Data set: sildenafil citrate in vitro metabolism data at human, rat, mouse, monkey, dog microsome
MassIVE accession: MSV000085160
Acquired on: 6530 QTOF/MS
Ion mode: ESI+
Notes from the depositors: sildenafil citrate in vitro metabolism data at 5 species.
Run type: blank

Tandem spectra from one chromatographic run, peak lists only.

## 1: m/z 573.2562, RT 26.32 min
strong (>30%): 573.2550 343.1378
medium (5-30%): 501.2363 452.8492 344.1495 292.8357
weak (<5%): 271.9370 271.1161 485.1996 502.2338 270.8948 310.8103 114.9675 504.7235 300.9110 400.9202 366.7719 335.7839

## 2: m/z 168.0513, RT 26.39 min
strong (>30%): 104.9482 102.0432
medium (5-30%): 161.1574 101.0839 121.1344 100.9711 157.2004

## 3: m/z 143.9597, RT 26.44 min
strong (>30%): 100.9584 142.0678 104.0417 102.9522
medium (5-30%): 103.0553 104.9008

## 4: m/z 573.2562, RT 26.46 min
strong (>30%): 573.2519
medium (5-30%): 501.2354 343.1397 271.1123
weak (<5%): 136.9861 350.7668 216.9249 159.0773 432.7715 502.2294 322.7794 460.7480 204.0467 340.8424 344.1400 296.8833 324.7764 376.8195

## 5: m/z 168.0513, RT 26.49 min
strong (>30%): 134.0279 129.0563 100.9531
medium (5-30%): 122.9599 140.0484 122.9937 140.9694 139.1313 156.8775 137.8200

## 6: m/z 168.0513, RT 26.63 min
strong (>30%): 100.9617 103.0110
medium (5-30%): 102.9507 109.9648 156.9604 105.0211

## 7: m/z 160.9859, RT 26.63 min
strong (>30%): 100.9578 118.0657
medium (5-30%): 132.0751 105.0338 123.0064 142.1545

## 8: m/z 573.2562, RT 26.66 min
strong (>30%): 573.2566 343.1369
medium (5-30%): 501.2337 344.1284 271.1189
weak (<5%): 322.8254 318.8652 207.8626 502.2253 486.2003 396.7837 449.7856 326.8297 413.1786 381.8282 205.8652 387.8148 407.8041

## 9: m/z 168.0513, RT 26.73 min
strong (>30%): 113.9650 100.9638 124.9639 112.0301
medium (5-30%): 136.9021 123.1525 126.1113 115.9247

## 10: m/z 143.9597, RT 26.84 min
strong (>30%): 124.7620 101.3915 126.3859 141.2414 135.9198

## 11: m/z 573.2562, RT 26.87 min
strong (>30%): 573.2555 343.1348
medium (5-30%): 501.2219 116.8768 344.1407
weak (<5%): 271.1136 503.2306 290.8337 502.2339 216.9144 325.1163 238.7988 126.9689 115.8747 372.7531 398.7308 253.0987 342.2852

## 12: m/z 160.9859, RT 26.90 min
strong (>30%): 101.9030 101.9652 100.9568 134.0921 115.0530 102.0101
medium (5-30%): 121.0827 102.0380 152.0288 130.9831

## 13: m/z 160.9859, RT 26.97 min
strong (>30%): 100.9555 103.0141 133.0258
medium (5-30%): 108.0301 101.9708 126.9639 118.0095 134.9269 101.0812

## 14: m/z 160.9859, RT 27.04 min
strong (>30%): 100.9536
medium (5-30%): 131.0753 117.0560 107.9538 148.9567 118.0937 141.0705 132.0160

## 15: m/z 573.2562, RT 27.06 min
strong (>30%): 573.2541
medium (5-30%): 343.1360 501.2313
weak (<5%): 502.2375 330.2803 344.1400 294.8511 271.1176 380.8087 416.7253 216.9144 456.7510 394.8129 381.7824 457.1958 250.8613 344.8666 311.7540

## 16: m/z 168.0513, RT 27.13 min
strong (>30%): 100.9611
medium (5-30%): 120.9533 129.9740 127.8983

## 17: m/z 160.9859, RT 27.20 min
strong (>30%): 102.9348
medium (5-30%): 100.9538 124.9602 131.0704 100.9223 102.9888 132.9643

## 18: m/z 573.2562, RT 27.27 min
strong (>30%): 573.2545
medium (5-30%): 343.1382 501.2339
weak (<5%): 345.1316 502.2278 344.1404 216.9097 244.9788 289.8512 398.7658 349.7684 242.8018 485.2056 100.9546 482.7022 207.8468 544.6194 124.0546

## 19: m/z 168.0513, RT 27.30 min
strong (>30%): 122.9450 116.0534 104.9523 117.9176
medium (5-30%): 133.0723 100.9640 117.0303

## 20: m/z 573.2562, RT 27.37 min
strong (>30%): 573.2564 343.1381
medium (5-30%): 501.2290 318.8649 210.9109 162.8645
weak (<5%): 485.2035 502.2417 388.2282 345.1369 486.7259 144.9283 344.1466 396.8059 539.1722 291.7886 103.0517 240.7927

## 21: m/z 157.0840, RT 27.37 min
strong (>30%): 100.9526
medium (5-30%): 103.9580 122.8685 101.9572 146.0864 113.9549

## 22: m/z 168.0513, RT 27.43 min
strong (>30%): 100.9566 131.0416
medium (5-30%): 120.8393 106.0252 162.1269 149.0335 128.8799 117.9110

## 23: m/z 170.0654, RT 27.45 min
strong (>30%): 100.9523
medium (5-30%): 105.0369 100.9852 124.8503 150.1046

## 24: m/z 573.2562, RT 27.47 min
strong (>30%): 573.2549
medium (5-30%): 343.1342 501.2289
weak (<5%): 485.1921 344.1351 232.8248 500.2678 178.8733 370.9181 438.7963 334.8245 380.8366 325.2705 271.1167 237.9396 256.8496 183.9666 426.7773

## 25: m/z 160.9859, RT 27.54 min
strong (>30%): 115.9617 100.9569 120.0782 103.0423
medium (5-30%): 117.8533 125.0212 101.9561 106.0657 115.0327 150.1817

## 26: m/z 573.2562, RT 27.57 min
strong (>30%): 573.2535
medium (5-30%): 343.1386 501.2313 502.2337
weak (<5%): 271.1185 189.8812 199.0946 116.8765 323.7856 205.8666 289.1252 320.7697 426.8054 344.1473 524.6340 220.9436 248.8479 319.8712

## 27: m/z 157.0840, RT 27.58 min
strong (>30%): 100.9545 102.9303 101.9617
medium (5-30%): 128.0485 115.0490 152.8911

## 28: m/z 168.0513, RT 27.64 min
strong (>30%): 105.0316 100.9370 105.0600
medium (5-30%): 102.9329 156.8125 131.9829

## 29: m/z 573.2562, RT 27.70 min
strong (>30%): 573.2579 343.1360
medium (5-30%): 501.2374 271.1152 344.1364
weak (<5%): 502.2337 403.8416 435.7411 485.2009 459.1643 118.8722 290.8400 424.7972 128.9109 372.8069 182.9006 199.0941 441.7987

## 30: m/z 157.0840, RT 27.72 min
strong (>30%): 100.9602 117.9511
medium (5-30%): 101.0815 110.9609

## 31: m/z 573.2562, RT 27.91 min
strong (>30%): 573.2545
medium (5-30%): 343.1373 501.2421 344.1452 502.2315 271.1167 207.8630
weak (<5%): 340.8231 182.9585 253.1031 363.7766 317.3000 289.1181 342.8749 320.7951 351.8372 236.8192 250.8586

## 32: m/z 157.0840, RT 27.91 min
strong (>30%): 101.0377
medium (5-30%): 103.9536 132.0233

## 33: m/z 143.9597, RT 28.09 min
strong (>30%): 100.9550 105.0690 105.0335
medium (5-30%): 101.9622 103.9555 100.0070

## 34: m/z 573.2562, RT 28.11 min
strong (>30%): 573.2527 343.1372
medium (5-30%): 501.2334 502.2387 344.1487
weak (<5%): 142.9108 464.7260 184.8639 190.8670 271.1127 494.7352 408.7870 256.8591 284.9155 157.1071 298.8749 378.8194 312.9171

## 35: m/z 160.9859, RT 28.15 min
strong (>30%): 100.9604 120.0811 101.9619
medium (5-30%): 154.2021 117.0491 108.0093 123.8529

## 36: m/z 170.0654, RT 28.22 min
strong (>30%): 100.9569 103.0205 120.9626
medium (5-30%): 161.9205 101.0808

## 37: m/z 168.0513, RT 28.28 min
strong (>30%): 105.0357 100.9614 122.9574
medium (5-30%): 118.9239 113.9669

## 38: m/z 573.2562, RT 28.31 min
strong (>30%): 573.2534
medium (5-30%): 343.1391 501.2268 271.1208 350.2590
weak (<5%): 344.1395 116.8808 216.9129 325.1227 162.8617 368.7507 331.8244 500.8598 190.8556 207.8538 326.7972 183.9630 386.7629

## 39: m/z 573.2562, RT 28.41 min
strong (>30%): 573.2541 343.1428
medium (5-30%): 501.2321
weak (<5%): 137.0644 420.8375 243.9456 344.1440 502.2340 292.8431 290.1253 253.1065 239.9155 156.9688 157.9716 207.8715 271.1184 122.8587 118.8779

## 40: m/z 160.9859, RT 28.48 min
strong (>30%): 103.9613 104.0486 101.0220 102.9581 120.0557 116.0423
medium (5-30%): 118.1369 100.9756

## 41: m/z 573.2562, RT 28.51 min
strong (>30%): 573.2552 343.1371
medium (5-30%): 501.2317 344.1436
weak (<5%): 271.1189 100.0501 253.1044 502.2367 117.9600 503.2329 319.8705 390.7754 292.8305 205.8730 329.7550 461.7519 349.8526 115.0727

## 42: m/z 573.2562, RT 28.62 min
strong (>30%): 573.2540
medium (5-30%): 343.1409 501.2306 344.1411
weak (<5%): 502.2453 271.1148 485.2102 325.1283 116.8778 190.9010 488.1994 158.9668 308.8041 380.8390 253.1008 413.7358 252.8596 238.8140

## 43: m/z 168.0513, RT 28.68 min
strong (>30%): 115.0484 124.9647 122.9621 127.0535 100.9545
medium (5-30%): 152.9189 147.9247 127.8877 132.1373 155.1135

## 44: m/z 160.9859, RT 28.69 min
strong (>30%): 100.9607 118.0640
medium (5-30%): 101.0066 150.1782

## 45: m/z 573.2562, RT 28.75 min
strong (>30%): 573.2545 343.1370
medium (5-30%): 501.2325 344.1390 271.1213 502.2339
weak (<5%): 360.7855 246.8600 481.6764 444.2274 351.3009 410.7859 391.1882 154.9129 163.8660 345.1679 432.2527 280.9076

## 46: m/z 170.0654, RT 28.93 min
strong (>30%): 129.9628
medium (5-30%): 104.9602 102.0121 106.0314 130.1073

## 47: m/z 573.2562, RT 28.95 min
strong (>30%): 573.2547
medium (5-30%): 343.1410 501.2380 344.1418
weak (<5%): 502.2378 414.4747 208.9257 414.8435 330.7948 250.8590 486.1848 198.9380 485.2036 190.9022 271.1107 346.7780 242.8371 303.8986

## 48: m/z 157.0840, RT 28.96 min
strong (>30%): 132.9550 141.8708 101.9571
medium (5-30%): 118.9101

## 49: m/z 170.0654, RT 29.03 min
strong (>30%): 100.9546
medium (5-30%): 122.9751 120.9595 150.9383 120.9895 119.9341 129.8542 135.8647

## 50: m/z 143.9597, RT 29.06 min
strong (>30%): 100.9554
medium (5-30%): 105.7143 113.6311 101.7433 102.6286

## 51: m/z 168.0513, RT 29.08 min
strong (>30%): 110.0632 132.9062
medium (5-30%): 160.1844 102.0322

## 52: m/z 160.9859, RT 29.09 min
strong (>30%): 100.9555 124.9630
medium (5-30%): 130.0626 117.0593 103.0109 105.0325 142.9998 102.9357 115.8899 109.0359 124.8353

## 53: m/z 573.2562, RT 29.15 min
strong (>30%): 573.2521
medium (5-30%): 343.1422 501.2357 344.1445 271.1161
weak (<5%): 120.0796 325.1246 378.8251 502.2273 253.8898 263.0977 485.1922 162.8612 316.0044 306.3026 434.8029 229.9558 116.8813

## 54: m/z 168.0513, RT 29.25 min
strong (>30%): 105.0320 104.9543 102.9531
medium (5-30%): 148.8282 100.9610 138.1159 108.8796

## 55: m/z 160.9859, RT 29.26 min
strong (>30%): 100.9566 117.0555 115.9574
medium (5-30%): 104.9312 104.0081 104.0272 108.1405 130.9186

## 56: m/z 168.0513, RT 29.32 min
strong (>30%): 100.9558 108.9606
medium (5-30%): 145.7887 126.7228 133.0207 126.1964 121.1913 140.2687 131.2998 160.5401 113.8325 116.2651 113.5640 152.6188 108.1636 121.3047

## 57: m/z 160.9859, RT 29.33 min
strong (>30%): 118.0630 100.9558 108.9652 102.9555 130.0633 104.9564
medium (5-30%): 120.0849 125.0144

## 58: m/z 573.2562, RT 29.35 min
strong (>30%): 573.2529
medium (5-30%): 343.1379 501.2333 117.9580 344.1433
weak (<5%): 160.8666 271.1227 502.2372 435.8294 447.7965 115.0735 326.1289 217.9189 214.9426 491.1362 360.2451 489.7716 373.7670

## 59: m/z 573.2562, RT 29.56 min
strong (>30%): 573.2558
medium (5-30%): 343.1390 501.2301 344.1421 271.1153 117.9579
weak (<5%): 502.2420 485.1997 382.0778 537.6893 399.0030 474.6653 207.8632 237.8112 398.2573 219.9035 253.1015 207.0962

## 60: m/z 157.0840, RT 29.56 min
strong (>30%): 115.0561 143.0688 102.9425
medium (5-30%): 139.1286 104.0139 150.9063 127.1179
